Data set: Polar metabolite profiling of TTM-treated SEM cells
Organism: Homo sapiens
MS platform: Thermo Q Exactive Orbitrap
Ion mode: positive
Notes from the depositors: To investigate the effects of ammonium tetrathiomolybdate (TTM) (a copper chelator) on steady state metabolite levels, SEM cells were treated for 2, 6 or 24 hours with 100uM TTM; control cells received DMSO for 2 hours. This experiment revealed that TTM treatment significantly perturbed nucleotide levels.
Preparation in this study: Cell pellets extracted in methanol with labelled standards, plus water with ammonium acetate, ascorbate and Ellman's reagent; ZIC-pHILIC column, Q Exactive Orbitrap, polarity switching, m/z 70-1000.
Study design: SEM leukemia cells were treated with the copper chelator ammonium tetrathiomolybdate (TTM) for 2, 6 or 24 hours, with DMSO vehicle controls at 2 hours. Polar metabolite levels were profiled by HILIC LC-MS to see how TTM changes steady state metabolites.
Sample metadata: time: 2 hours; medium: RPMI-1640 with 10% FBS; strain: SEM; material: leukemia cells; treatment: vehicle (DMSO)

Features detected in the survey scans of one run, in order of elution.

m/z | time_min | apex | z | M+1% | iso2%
349.125 | 7.78 | 2.1e5 | - | - | -
206.066 | 7.78 | 1.9e5 | - | - | -
301.151 | 7.78 | 1.8e5 | - | - | -
463.060 | 7.78 | 1.8e5 | - | - | -
448.971 | 7.78 | 1.8e5 | - | - | -
371.109 | 7.78 | 1.7e5 | - | - | -
156.102 | 7.78 | 1.7e5 | - | - | -
246.059 | 7.80 | 8.8e5 | - | - | -
521.113 | 7.80 | 2.5e5 | - | - | -
373.075 | 7.80 | 2.4e5 | - | - | -
338.087 | 7.80 | 2.1e5 | - | - | -
442.963 | 7.80 | 1.8e5 | - | - | -
445.146 | 7.80 | 1.5e5 | - | - | -
426.989 | 7.82 | 4.7e5 | - | - | -
138.092 | 7.82 | 2.8e5 | - | - | -
191.165 | 7.82 | 2.2e5 | - | - | -
116.075 | 7.82 | 2.0e5 | - | - | -
473.266 | 7.82 | 2.0e5 | - | - | -
390.104 | 7.82 | 2.0e5 | - | - | -
332.109 | 7.82 | 1.8e5 | - | - | -
284.197 | 7.82 | 1.6e5 | - | - | -
135.102 | 7.82 | 1.5e5 | - | - | -
810.135 | 7.84 | 4.9e5 | - | - | -
178.160 | 7.84 | 3.9e5 | - | - | -
386.996 | 7.84 | 2.9e5 | - | - | -
271.152 | 7.84 | 2.6e5 | - | - | -
357.130 | 7.84 | 2.1e5 | - | - | -
384.093 | 7.84 | 1.9e5 | - | - | -
320.135 | 7.84 | 1.8e5 | - | - | -
350.145 | 7.84 | 1.5e5 | - | - | -
230.187 | 7.86 | 5.5e5 | - | - | -
179.082 | 7.86 | 4.4e5 | - | - | -
98.097 | 7.86 | 3.1e5 | - | - | -
144.139 | 7.86 | 2.6e5 | - | - | -
295.093 | 7.86 | 1.6e5 | - | - | -
256.046 | 7.88 | 7.9e5 | - | - | -
317.079 | 7.88 | 3.1e5 | - | - | -
123.100 | 7.88 | 2.5e5 | - | - | -
116.075 | 7.88 | 2.1e5 | - | - | -
269.100 | 7.88 | 1.6e5 | - | - | -
